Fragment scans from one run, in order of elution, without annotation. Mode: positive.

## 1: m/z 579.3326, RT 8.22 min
449.1962, 56; 393.1321, 43; 375.1248, 34; 337.0712, 33; 320.0640, 21; 319.0608, 140; 293.1161, 28; 291.0646, 44; 281.0082, 22; 275.0703, 26; 263.9999, 85; 262.9966, 999; 245.9904, 21; 244.9866, 217; 237.0534, 89; 236.0042, 22; 235.0019, 319; 219.0073, 96; 216.9915, 111; 199.0015, 39; 191.0123, 31; 188.9967, 40; 181.9931, 30; 180.9911, 507; 162.9798, 72; 152.9958, 43; 145.0064, 33; 134.9857, 30

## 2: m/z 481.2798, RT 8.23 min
481.2786, 999; 479.3502, 140; 425.2187, 80; 133.1015, 30

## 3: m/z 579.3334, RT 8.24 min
449.1939, 68; 393.1313, 53; 375.1213, 52; 337.0710, 35; 319.0588, 132; 293.1165, 44; 291.0669, 38; 281.0067, 24; 275.0685, 30; 264.0005, 95; 262.9967, 999; 244.9865, 217; 237.0533, 112; 236.0058, 28; 235.0024, 272; 219.0066, 84; 216.9917, 145; 199.0004, 34; 191.0119, 26; 188.9958, 24; 181.9945, 39; 180.9908, 557; 162.9806, 87; 152.9962, 55; 145.0068, 34; 134.9856, 37

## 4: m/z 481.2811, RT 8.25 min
481.2779, 999; 479.3500, 79; 479.3195, 57; 479.2686, 26; 443.3204, 26; 426.2253, 29; 425.2168, 115; 123.0839, 29

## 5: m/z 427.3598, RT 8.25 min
425.2959, 43; 411.3606, 40; 409.3459, 37; 289.2539, 40; 219.1382, 66; 217.1621, 44; 206.1275, 55; 205.1226, 145; 203.1096, 65; 191.1096, 175; 189.0978, 51; 187.1136, 48; 177.0925, 152; 175.1148, 81; 173.0965, 40; 166.0943, 229; 165.0923, 999; 163.1486, 41; 163.1130, 122; 151.0784, 36; 149.0973, 138; 145.1013, 39; 137.0973, 159; 135.1167, 64; 134.1057, 47; 119.0866, 48; 109.1023, 42; 69.0711, 44

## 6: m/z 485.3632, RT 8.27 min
485.3611, 999; 483.3476, 31; 483.3194, 26; 482.3992, 30; 441.3363, 37; 433.3128, 19; 319.1149, 26; 181.8128, 22

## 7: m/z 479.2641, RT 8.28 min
479.2638, 999; 477.3414, 97; 477.3033, 70; 425.2069, 47; 424.2092, 75; 423.2014, 400; 367.1425, 54

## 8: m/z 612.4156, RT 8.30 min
612.4161, 999; 610.3515, 120; 609.3426, 290; 609.2806, 22; 389.1664, 16; 337.1044, 13

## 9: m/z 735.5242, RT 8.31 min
735.5257, 999; 733.5059, 23; 732.4781, 23; 359.2144, 19; 337.1060, 56

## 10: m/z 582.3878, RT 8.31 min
582.3887, 999; 580.3480, 64; 579.3771, 67; 262.9952, 71; 180.9889, 72

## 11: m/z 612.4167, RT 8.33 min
612.4158, 999; 610.3482, 59; 609.8508, 13; 609.3401, 98; 337.1052, 9; 317.1685, 6; 315.0976, 13; 283.2672, 20

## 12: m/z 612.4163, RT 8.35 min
612.4158, 999; 610.3477, 33; 609.8530, 7; 609.4034, 9; 609.3433, 70; 389.1669, 6; 317.1731, 7; 315.1039, 6; 209.0549, 6; 179.0691, 5

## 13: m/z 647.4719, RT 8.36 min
647.4731, 999; 645.4559, 11; 645.4091, 16; 644.4861, 8; 644.4334, 11; 613.4091, 10; 612.9177, 16; 612.4141, 35; 505.2977, 9; 338.1116, 38; 337.1073, 213

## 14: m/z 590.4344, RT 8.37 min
588.4218, 455; 587.8357, 46; 587.4155, 999; 587.3293, 56; 412.3741, 50; 411.3642, 94; 379.2134, 47; 359.2220, 45; 331.2210, 91; 314.2126, 41; 313.2129, 53; 233.1800, 48; 180.9896, 51; 175.1337, 237; 157.1223, 50; 143.0354, 53; 117.0917, 82; 108.0866, 42; 99.0793, 80; 87.0456, 74

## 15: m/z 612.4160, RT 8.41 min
612.4158, 999; 610.3486, 36; 609.8508, 8; 609.4133, 9; 609.3406, 67; 551.3165, 9; 317.1765, 6; 315.0999, 10

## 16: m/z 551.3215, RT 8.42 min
551.3210, 999; 549.3959, 9; 549.3036, 66; 519.3085, 37; 497.2610, 10; 496.2657, 14; 495.2654, 58; 493.2398, 11; 479.2553, 7; 478.2540, 20; 477.2492, 114; 475.3181, 7; 452.2693, 12; 451.2658, 50; 450.2563, 26; 449.2527, 122; 421.1883, 8; 393.1874, 15; 391.1723, 6; 384.2057, 14

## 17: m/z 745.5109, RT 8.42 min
745.5117, 999; 743.9597, 8; 743.5401, 11; 743.4509, 11; 365.1412, 14; 337.1088, 15

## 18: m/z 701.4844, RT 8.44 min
701.4834, 999; 699.4421, 9; 525.3529, 6; 496.3308, 8; 467.8127, 13; 467.3115, 6; 447.3022, 10; 445.2721, 6; 438.7950, 8; 438.2919, 20; 409.2729, 15; 389.2518, 9; 380.2514, 5; 313.1995, 7; 307.2802, 6; 306.2848, 23; 184.0764, 6; 117.0893, 6

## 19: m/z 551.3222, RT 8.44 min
551.3219, 999; 549.3870, 37; 549.3038, 65; 548.4423, 22; 517.3246, 20; 515.3084, 20; 495.2558, 78; 478.2502, 30; 477.2487, 135; 452.2671, 20; 451.2724, 94; 450.2582, 61; 449.2539, 106; 421.1840, 20

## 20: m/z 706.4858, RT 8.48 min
706.4855, 999; 704.9674, 31; 704.4562, 31; 703.5055, 77; 366.1413, 47; 365.1376, 192; 184.0743, 36

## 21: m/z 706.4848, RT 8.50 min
706.4844, 999; 704.4582, 52; 703.5094, 57; 703.4437, 34; 413.1807, 66; 366.1381, 76; 365.1391, 183; 337.1084, 64; 184.0740, 29

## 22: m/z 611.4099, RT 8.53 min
611.4086, 999; 609.8600, 35; 609.4761, 21; 609.3423, 619; 608.3259, 28; 328.2329, 23; 327.2293, 105

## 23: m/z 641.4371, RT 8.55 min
641.4367, 999; 639.4539, 10; 337.1068, 14; 325.1985, 11

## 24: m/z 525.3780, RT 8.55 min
525.3787, 999; 523.3591, 272; 522.5883, 85; 507.4218, 61; 211.0967, 62; 121.1046, 57

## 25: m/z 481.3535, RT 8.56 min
481.3557, 999; 479.3517, 114; 478.3333, 62

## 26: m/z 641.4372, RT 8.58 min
641.4357, 999; 639.4186, 5; 337.1053, 9; 325.2017, 11

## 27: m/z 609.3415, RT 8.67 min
609.3406, 999; 607.4612, 50; 607.3846, 44; 607.3239, 245; 606.4089, 42; 554.2695, 33; 553.2672, 55; 507.2605, 40; 479.2627, 31; 337.1062, 38

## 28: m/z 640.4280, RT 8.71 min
640.4290, 999; 637.5041, 16; 637.4067, 14; 337.1094, 27; 325.2005, 23; 311.2967, 12

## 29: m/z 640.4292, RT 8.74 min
640.4296, 999; 638.3638, 18; 637.4130, 29; 590.3897, 19; 337.1058, 30; 325.1994, 30; 283.2709, 18

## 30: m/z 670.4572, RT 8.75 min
670.4592, 999; 667.8859, 21; 667.4998, 26; 667.4091, 17; 365.1388, 16; 337.1147, 10; 299.0638, 9

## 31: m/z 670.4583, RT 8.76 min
670.4583, 999; 668.5281, 6; 668.4707, 8; 668.4399, 7; 667.8805, 9; 667.5026, 9; 667.4219, 8; 667.3817, 11; 667.0794, 7; 366.1441, 6; 365.1357, 9; 325.1924, 5; 271.2073, 6

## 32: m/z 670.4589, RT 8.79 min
670.4597, 999; 667.4183, 7; 289.2196, 7; 271.2064, 16; 253.1955, 8

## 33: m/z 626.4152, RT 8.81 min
626.4142, 309; 624.0367, 277; 623.0353, 999; 622.0335, 26; 603.4021, 24; 559.0253, 34; 542.0178, 27; 541.0152, 96; 540.0108, 27; 478.9919, 36

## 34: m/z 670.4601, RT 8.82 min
670.4597, 999; 407.2062, 6; 290.2228, 5; 289.2176, 26; 283.2650, 6; 271.2090, 30; 265.2563, 16; 254.2018, 8; 253.1964, 27; 189.1301, 7; 179.1084, 7; 153.0935, 9; 135.1194, 9

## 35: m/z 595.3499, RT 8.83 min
595.3505, 999; 593.4199, 23; 593.3285, 108; 540.2921, 28; 539.2896, 156; 483.2245, 34; 470.2695, 23; 465.2073, 36

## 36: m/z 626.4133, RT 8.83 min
626.4143, 269; 624.0372, 238; 623.0351, 999; 622.0361, 25; 603.4099, 23; 559.0235, 22; 541.0146, 83; 540.0093, 25; 478.9959, 30; 477.9904, 21; 456.9925, 21

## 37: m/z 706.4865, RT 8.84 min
706.4865, 999; 704.4764, 17; 703.5364, 20; 703.4586, 18; 703.3329, 11; 701.0787, 12; 671.4546, 39; 670.9653, 46; 670.4591, 80; 585.4147, 12; 366.1404, 33; 365.1370, 80; 337.1078, 12; 307.2910, 11

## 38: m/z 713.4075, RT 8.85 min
713.4080, 999; 711.7899, 32; 711.5131, 81; 711.4224, 53; 711.1041, 39; 710.7643, 49; 710.5106, 49; 669.4489, 37; 601.3530, 31; 585.4281, 34; 413.1456, 118; 142.9397, 188; 142.8954, 34

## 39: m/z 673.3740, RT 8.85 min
673.3741, 36; 671.4626, 311; 670.9609, 757; 670.4594, 999; 669.9543, 21

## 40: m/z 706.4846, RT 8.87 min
706.4846, 999; 704.4082, 10; 703.5013, 13; 703.4490, 12; 671.4605, 9; 670.9524, 25; 670.4574, 17; 525.8476, 11; 496.3297, 13; 366.1449, 14; 365.1382, 87; 337.1047, 20; 307.2867, 9; 244.1686, 11

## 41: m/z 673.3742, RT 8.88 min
673.3744, 20; 671.4619, 324; 670.9605, 714; 670.4574, 999; 669.9521, 163

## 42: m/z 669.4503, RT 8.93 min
669.4502, 999; 667.5056, 17; 667.4154, 31; 667.0855, 18; 666.7317, 21; 634.4138, 13; 619.9023, 11; 387.2495, 15; 365.1432, 10; 149.0613, 16

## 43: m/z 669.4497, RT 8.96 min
669.4492, 999; 667.4540, 43; 666.7404, 28; 666.4324, 45; 619.4060, 25; 499.3428, 27; 311.2957, 29

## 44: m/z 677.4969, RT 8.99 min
675.4754, 90; 675.3873, 47; 674.4928, 74; 366.1426, 170; 365.1381, 999; 339.1090, 56; 338.1054, 88; 337.1050, 644; 233.1761, 62; 176.1397, 66; 175.1346, 208; 157.1243, 97; 137.1076, 166; 117.0903, 288; 115.0771, 148; 108.0868, 149; 101.0968, 89; 99.0830, 118; 87.0429, 56

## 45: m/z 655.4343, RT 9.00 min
655.4328, 999; 652.9353, 24; 652.4263, 32; 652.3748, 18; 632.9278, 52; 632.4323, 60; 361.2065, 16; 339.1125, 20; 338.1078, 201; 337.1057, 130

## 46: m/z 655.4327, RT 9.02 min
655.4345, 999; 653.4792, 17; 653.4318, 25; 652.9226, 23; 632.9315, 26; 632.4393, 55; 339.1140, 35; 338.1101, 148; 337.1074, 182

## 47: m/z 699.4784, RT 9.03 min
699.4774, 999; 525.3530, 7; 496.3303, 7; 467.3120, 9; 447.2936, 7; 438.7885, 7; 438.2889, 7; 409.2654, 8; 389.2480, 6; 380.2454, 9; 306.2798, 5; 175.1337, 6; 117.0911, 5

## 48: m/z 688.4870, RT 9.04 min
680.4668, 129; 679.4624, 397; 622.4240, 242; 621.4199, 601; 564.3777, 125; 563.3749, 466; 561.3576, 150; 506.3410, 210; 505.3372, 718; 503.3219, 154; 448.3000, 202; 447.2933, 899; 445.2808, 153; 429.2843, 227; 390.2520, 193; 389.2533, 789; 371.2448, 253; 331.2098, 393; 313.1986, 357; 233.1769, 353; 186.1251, 194; 175.1332, 739; 157.1227, 152; 157.1039, 272; 117.0917, 999; 115.0764, 254; 87.0448, 168; 81.0308, 183

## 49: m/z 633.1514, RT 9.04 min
633.1516, 999; 631.4255, 9; 630.4760, 10; 432.0951, 7; 372.1038, 7; 360.0290, 7; 357.0684, 27; 355.0708, 23; 341.0211, 6; 301.0612, 7; 287.0069, 10; 285.0106, 11; 281.0547, 9; 227.0501, 7; 225.0674, 9; 225.0429, 12; 224.0633, 8; 223.0664, 15; 209.0312, 6; 184.8907, 6; 133.0917, 6

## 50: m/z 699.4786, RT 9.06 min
699.4778, 999; 525.8489, 6; 496.3358, 7; 467.8162, 6; 467.3127, 8; 447.2943, 7; 438.2880, 8; 409.7690, 7; 409.2702, 11; 389.2542, 9; 380.2467, 7; 313.1963, 5; 175.1326, 8; 117.0913, 6

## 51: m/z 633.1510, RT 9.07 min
633.1498, 999; 631.4335, 53; 631.3718, 33; 630.4817, 38; 630.4141, 39; 629.4564, 35; 357.0648, 38; 337.1013, 38

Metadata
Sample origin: Homo sapiens
Mass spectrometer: maXis
Preparation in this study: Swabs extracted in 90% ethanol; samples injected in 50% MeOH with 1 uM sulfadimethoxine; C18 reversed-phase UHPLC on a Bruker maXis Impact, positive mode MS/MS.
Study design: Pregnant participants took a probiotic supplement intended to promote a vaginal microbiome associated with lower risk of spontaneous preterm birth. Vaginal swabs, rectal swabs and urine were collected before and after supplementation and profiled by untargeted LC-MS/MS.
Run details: clinical group: pregnant; material: rectal swab; method: C18 RP-UHPLC, positive, Bruker maXis Impact; treatment: after probiotic supplement
Study: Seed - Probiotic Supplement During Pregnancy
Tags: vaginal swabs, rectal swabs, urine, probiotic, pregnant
